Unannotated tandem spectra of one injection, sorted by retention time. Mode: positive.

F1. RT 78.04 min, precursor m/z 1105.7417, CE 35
above 30% of base peak: 844.064, 1015.894, 1023.772, 1060.344, 1088.103, 1096.003 | 5-30%: 886.970, 1005.426, 1042.672, 1050.806, 1066.008, 1089.999

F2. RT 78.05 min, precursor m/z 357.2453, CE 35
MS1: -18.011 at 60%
above 30% of base peak: 339.328 | 5-30%: 245.203, 263.269, 321.325 | below 5%: 105.018, 297.364, 315.191, 315.996

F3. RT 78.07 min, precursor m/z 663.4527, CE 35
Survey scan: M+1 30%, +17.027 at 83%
above 30% of base peak: 551.341, 607.438 | 5-30%: 495.411, 606.818

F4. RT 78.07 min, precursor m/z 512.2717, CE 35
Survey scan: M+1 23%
above 30% of base peak: 494.499 | 5-30%: 251.036, 258.284, 286.972, 290.974, 299.224, 300.919, 326.312, 340.365, 347.212, 352.211, 356.022, 383.290, 389.414, 390.366, 396.876, 425.894, 430.347, 435.250, 466.670, 467.742, 470.355, 471.095, 476.308, 489.942, 490.843, 493.585, 504.009

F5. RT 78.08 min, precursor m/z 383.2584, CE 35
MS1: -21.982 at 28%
above 30% of base peak: 365.298 | 5-30%: 327.268, 341.945 | below 5%: 265.232, 295.244, 324.880

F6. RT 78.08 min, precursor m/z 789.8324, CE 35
above 30% of base peak: 650.701, 749.783, 762.938, 771.314 | 5-30%: 429.326, 431.125, 448.282, 485.398, 487.460, 494.271, 501.466, 517.753, 518.670, 520.922, 550.354, 555.357, 565.308, 583.411, 600.028, 689.985, 701.680, 715.582, 741.582, 743.566, 754.189, 767.103, 772.416, 778.216

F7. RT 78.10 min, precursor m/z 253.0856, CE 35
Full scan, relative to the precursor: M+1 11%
above 30% of base peak: 151.018 | 5-30%: 129.035, 152.134, 179.008, 197.192, 225.163, 235.145, 238.055 | below 5%: 123.115, 165.143, 169.078, 176.900, 211.211, 232.032

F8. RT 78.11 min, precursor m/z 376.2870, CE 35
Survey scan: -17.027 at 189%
above 30% of base peak: 341.179, 358.337, 359.223 | 5-30%: 150.839, 164.086, 207.952, 211.197, 211.975, 222.243, 224.200, 247.881, 254.189, 272.297, 274.282, 279.082, 292.163, 293.064, 295.342, 330.250, 331.259, 335.244, 344.951, 346.418, 355.973, 357.224, 360.108, 367.371, 368.003

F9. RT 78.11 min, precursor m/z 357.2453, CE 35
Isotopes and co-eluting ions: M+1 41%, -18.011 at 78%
above 30% of base peak: 339.322 | 5-30%: 245.224, 263.223, 315.853, 321.317 | below 5%: 314.968, 325.363

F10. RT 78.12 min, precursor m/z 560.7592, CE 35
above 30% of base peak: 542.182, 543.070 | 5-30%: 388.325, 399.388, 403.157, 405.252, 421.230, 443.407, 445.371, 460.204, 461.448, 465.566, 484.840, 486.455, 487.849, 489.404, 500.353, 507.239, 512.057, 514.256, 515.075, 516.717, 517.657, 524.199, 530.307, 543.728, 551.073, 552.261

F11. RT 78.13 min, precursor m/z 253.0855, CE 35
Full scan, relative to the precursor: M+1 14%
above 30% of base peak: 151.036 | 5-30%: 129.026, 152.031, 197.200, 225.032, 235.207, 238.115 | below 5%: 102.916, 167.128, 174.952, 178.797, 195.195, 207.022, 217.219, 232.079

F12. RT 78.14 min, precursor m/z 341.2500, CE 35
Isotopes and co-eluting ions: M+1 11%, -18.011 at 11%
above 30% of base peak: 323.228 | 5-30%: 247.257 | below 5%: 121.084, 135.087, 149.142

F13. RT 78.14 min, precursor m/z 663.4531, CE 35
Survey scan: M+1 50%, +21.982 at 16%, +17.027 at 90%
above 30% of base peak: 551.267, 607.426 | 5-30%: 495.282

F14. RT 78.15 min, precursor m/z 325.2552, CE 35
above 30% of base peak: 269.255, 307.206 | 5-30%: 268.164 | below 5%: 171.110, 213.107

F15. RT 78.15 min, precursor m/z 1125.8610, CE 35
above 30% of base peak: 870.810, 1098.187, 1107.576 | 5-30%: 574.893

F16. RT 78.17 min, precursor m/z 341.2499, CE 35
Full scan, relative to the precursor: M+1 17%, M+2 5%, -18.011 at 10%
above 30% of base peak: 323.268 | below 5%: 120.987, 135.116

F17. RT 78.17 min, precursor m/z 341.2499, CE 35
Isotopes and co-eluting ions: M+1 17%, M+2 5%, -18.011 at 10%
above 30% of base peak: 325.355 | 5-30%: 324.388 | below 5%: 307.289

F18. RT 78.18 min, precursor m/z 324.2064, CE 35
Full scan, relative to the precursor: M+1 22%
above 30% of base peak: 268.177 | below 5%: 212.169

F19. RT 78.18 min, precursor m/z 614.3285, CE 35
above 30% of base peak: 578.133, 595.726, 596.381 | 5-30%: 366.431, 385.312, 399.846, 401.773, 423.454, 463.489, 469.573, 502.451, 510.531, 515.700, 553.784, 566.632, 567.630, 568.816, 573.311, 579.270, 582.748, 584.040, 590.941, 597.109, 600.260, 604.867 | below 5%: 441.483, 557.206, 593.482

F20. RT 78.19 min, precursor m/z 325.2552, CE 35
above 30% of base peak: 269.176, 307.198 | 5-30%: 247.192, 268.184 | below 5%: 95.085, 108.993, 169.191, 211.183

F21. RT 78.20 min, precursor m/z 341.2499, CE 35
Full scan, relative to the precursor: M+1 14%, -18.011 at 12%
above 30% of base peak: 323.263 | 5-30%: 247.208 | below 5%: 121.023, 135.032

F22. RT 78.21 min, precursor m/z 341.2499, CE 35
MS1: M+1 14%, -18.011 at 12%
above 30% of base peak: 325.167 | below 5%: 307.316

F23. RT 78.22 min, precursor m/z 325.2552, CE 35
above 30% of base peak: 268.298, 269.191, 307.271 | below 5%: 151.185, 157.044, 213.154

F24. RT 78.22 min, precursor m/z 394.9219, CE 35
above 30% of base peak: 377.278 | 5-30%: 349.218, 353.264, 354.036, 376.260 | below 5%: 301.017, 307.048, 337.340, 348.187, 351.307, 359.278, 378.412

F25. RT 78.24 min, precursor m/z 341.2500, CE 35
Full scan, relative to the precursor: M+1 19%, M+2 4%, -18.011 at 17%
above 30% of base peak: 325.304 | below 5%: 307.255

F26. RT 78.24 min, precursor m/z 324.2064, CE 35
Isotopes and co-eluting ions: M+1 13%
above 30% of base peak: 268.176

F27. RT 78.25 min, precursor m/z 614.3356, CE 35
above 30% of base peak: 568.314, 570.289, 578.756, 581.463, 595.726, 596.520 | 5-30%: 219.149, 253.230, 287.221, 302.082, 308.344, 309.336, 353.263, 380.148, 396.819, 413.171, 440.726, 471.207, 494.519, 524.210, 526.195, 531.077, 540.164, 569.263, 571.882, 573.520, 593.591, 597.564

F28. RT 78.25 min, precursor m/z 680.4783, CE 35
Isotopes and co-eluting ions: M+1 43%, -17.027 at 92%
above 30% of base peak: 662.799, 663.487, 671.969 | 5-30%: 206.991, 278.202, 307.194, 357.232, 367.312, 413.237, 421.334, 453.283, 560.939, 579.516, 582.726, 590.597, 611.010, 621.423, 623.277, 624.217, 631.868, 634.800, 638.807, 644.862, 645.658, 649.392, 661.679, 664.584, 672.774

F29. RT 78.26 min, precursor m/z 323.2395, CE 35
above 30% of base peak: 305.329 | 5-30%: 93.006, 105.095, 118.952, 121.081, 129.004, 135.094, 149.030, 151.035, 155.054, 169.127, 171.067, 183.060, 185.130, 197.093, 209.165, 227.240, 239.221, 245.163, 247.275, 249.194, 253.090, 265.115, 267.160, 268.178, 287.128, 295.345, 308.307

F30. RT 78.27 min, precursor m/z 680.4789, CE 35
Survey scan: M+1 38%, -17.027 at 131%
above 30% of base peak: 634.095, 648.420, 662.325 | 5-30%: 320.966, 391.464, 400.225, 420.182, 450.450, 468.300, 481.422, 502.019, 565.506, 567.669, 600.853, 622.531, 627.267, 636.537, 638.995, 645.185, 651.656, 657.494, 661.092, 663.285, 663.886, 665.171, 670.992 | below 5%: 393.410, 644.376

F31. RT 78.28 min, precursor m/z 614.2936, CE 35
above 30% of base peak: 596.085 | 5-30%: 263.244, 293.285, 394.149, 395.289, 411.668, 445.303, 495.597, 496.716, 523.486, 554.157, 558.685, 567.364, 568.070, 569.294, 570.067, 572.873, 582.386, 597.385, 604.500 | below 5%: 236.979, 269.276, 278.082, 345.422, 374.129, 464.155, 543.150, 579.341

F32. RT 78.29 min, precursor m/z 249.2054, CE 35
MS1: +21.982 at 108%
above 30% of base peak: 172.946 | 5-30%: 100.857, 109.037, 114.952, 117.020, 137.098, 174.977, 193.113, 207.123, 207.971, 231.056 | below 5%: 80.999, 95.031, 189.071, 191.087, 205.037

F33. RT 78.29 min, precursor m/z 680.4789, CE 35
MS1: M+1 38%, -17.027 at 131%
above 30% of base peak: 640.278, 662.800, 663.753 | 5-30%: 273.276, 295.316, 335.047, 399.700, 405.432, 451.434, 461.459, 495.414, 507.284, 529.971, 532.310, 591.386, 592.132, 601.456, 618.436, 625.646, 629.440, 634.977, 637.306, 638.316, 644.255, 646.026, 654.674, 660.120, 672.572

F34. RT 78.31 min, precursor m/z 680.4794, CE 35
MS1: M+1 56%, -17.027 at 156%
above 30% of base peak: 640.720, 658.036, 662.159, 663.068 | 5-30%: 245.080, 352.017, 400.356, 412.344, 416.272, 444.124, 452.286, 457.009, 519.859, 565.717, 574.180, 588.019, 589.922, 594.922, 613.281, 617.820, 624.459, 634.257, 644.216, 645.616, 659.165, 663.676, 671.268, 671.953

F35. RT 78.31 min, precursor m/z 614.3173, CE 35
above 30% of base peak: 595.605, 596.336 | 5-30%: 221.128, 295.305, 312.381, 353.319, 357.237, 392.076, 416.788, 432.201, 463.392, 502.101, 513.498, 522.710, 525.352, 530.368, 537.232, 540.229, 565.414, 567.658, 568.868, 570.255, 571.419, 577.774, 582.365, 586.319, 597.281, 599.319

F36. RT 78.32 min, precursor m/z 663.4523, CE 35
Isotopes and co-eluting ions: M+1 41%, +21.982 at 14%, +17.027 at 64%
above 30% of base peak: 551.415, 552.365, 607.383, 608.461 | 5-30%: 495.477, 646.481 | below 5%: 496.498

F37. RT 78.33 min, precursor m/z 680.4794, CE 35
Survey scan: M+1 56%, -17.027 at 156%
above 30% of base peak: 311.104, 394.988, 524.759, 553.105, 644.374, 645.756, 662.949, 663.716, 664.534, 672.135 | 5-30%: 200.255, 216.272, 291.155, 318.325, 344.311, 365.216, 417.023, 419.140, 449.287, 494.195, 533.576, 567.253, 621.057, 628.893, 634.685, 640.230, 651.691, 658.285

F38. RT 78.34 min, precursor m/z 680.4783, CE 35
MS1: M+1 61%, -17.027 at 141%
above 30% of base peak: 650.329, 661.585, 662.378 | 5-30%: 381.372, 385.467, 411.747, 450.397, 454.335, 460.191, 521.439, 591.001, 614.542, 621.161, 622.811, 624.016, 630.487, 631.834, 636.238, 644.388, 663.387, 669.105, 672.000, 672.607 | below 5%: 506.391, 520.674, 532.551, 627.651, 634.409

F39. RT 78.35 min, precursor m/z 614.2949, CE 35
above 30% of base peak: 549.654, 554.699, 556.291, 573.188, 595.643, 596.483 | 5-30%: 293.202, 295.195, 327.028, 331.365, 354.398, 380.443, 396.344, 415.122, 428.291, 438.496, 441.746, 452.369, 458.724, 462.693, 473.325, 541.615, 558.265, 560.703, 568.006, 578.452, 582.433, 597.351

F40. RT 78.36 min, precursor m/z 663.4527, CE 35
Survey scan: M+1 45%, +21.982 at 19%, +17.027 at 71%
above 30% of base peak: 551.321, 552.367, 607.408, 608.346 | 5-30%: 496.469 | below 5%: 495.451, 645.845, 646.617

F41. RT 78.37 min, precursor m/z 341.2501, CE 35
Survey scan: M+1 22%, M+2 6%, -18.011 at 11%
above 30% of base peak: 323.255, 324.296 | below 5%: 108.993, 120.993, 173.147, 247.271

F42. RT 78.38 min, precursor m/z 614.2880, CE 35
above 30% of base peak: 595.448, 596.467 | 5-30%: 200.985, 262.928, 283.349, 365.361, 399.237, 403.291, 410.154, 441.162, 473.322, 486.162, 496.157, 517.279, 544.767, 552.442, 553.703, 567.409, 569.486, 572.720, 575.901, 581.505, 583.298, 584.067, 593.475, 597.299, 599.325, 604.898

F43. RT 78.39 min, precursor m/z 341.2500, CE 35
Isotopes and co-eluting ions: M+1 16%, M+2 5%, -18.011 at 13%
above 30% of base peak: 323.291, 324.284 | 5-30%: 135.100, 161.006 | below 5%: 109.056, 121.108, 147.074, 175.144

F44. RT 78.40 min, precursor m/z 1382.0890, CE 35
above 30% of base peak: 1152.664, 1279.108, 1327.250

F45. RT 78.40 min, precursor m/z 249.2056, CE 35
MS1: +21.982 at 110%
above 30% of base peak: 114.930, 173.017 | 5-30%: 100.923, 116.914, 137.117, 189.018, 193.150, 207.168, 208.145, 231.148 | below 5%: 145.181, 191.038, 203.158, 205.122, 220.984

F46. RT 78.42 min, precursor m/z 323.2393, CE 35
above 30% of base peak: 305.213 | 5-30%: 105.004, 107.068, 119.047, 120.974, 128.884, 133.057, 135.105, 140.913, 145.046, 149.126, 151.060, 163.008, 169.026, 183.162, 197.055, 217.266, 225.167, 227.050, 237.135, 245.267, 264.920, 268.175, 277.270, 281.249, 287.155, 295.183, 308.269

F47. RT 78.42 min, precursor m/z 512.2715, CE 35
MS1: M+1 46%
above 30% of base peak: 384.374, 446.837, 481.520, 484.451, 493.188, 494.392 | 5-30%: 170.112, 195.209, 268.126, 305.886, 346.365, 365.250, 390.440, 406.411, 415.689, 431.143, 437.319, 438.387, 451.365, 453.249, 466.567, 471.244, 476.348, 477.118, 480.723, 483.206, 495.666, 500.316

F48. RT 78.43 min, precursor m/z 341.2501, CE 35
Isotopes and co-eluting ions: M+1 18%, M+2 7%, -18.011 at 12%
above 30% of base peak: 323.269, 324.286 | 5-30%: 135.161, 300.750, 314.345 | below 5%: 121.113, 147.029, 217.202, 247.219, 248.306

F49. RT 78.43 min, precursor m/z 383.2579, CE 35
above 30% of base peak: 365.347 | 5-30%: 327.183, 341.780, 364.397 | below 5%: 323.284, 374.155

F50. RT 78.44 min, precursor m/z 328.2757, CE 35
above 30% of base peak: 310.303 | 5-30%: 213.209, 250.143, 300.294, 309.356 | below 5%: 128.964, 214.204, 228.206, 249.243, 282.254, 292.151

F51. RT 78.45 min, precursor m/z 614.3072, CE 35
above 30% of base peak: 554.698, 595.548, 596.465 | 5-30%: 219.135, 276.155, 287.225, 315.257, 344.835, 367.369, 380.049, 396.433, 448.885, 457.192, 472.683, 479.529, 482.946, 509.047, 525.826, 541.564, 551.564, 555.552, 560.086, 567.925, 568.775, 569.820, 581.297, 586.930, 597.243

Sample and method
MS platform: LTQ-FT (Thermo Fisher Scientific)
Run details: blank or medium control
Title: LC-MS analysis of parsley
Repository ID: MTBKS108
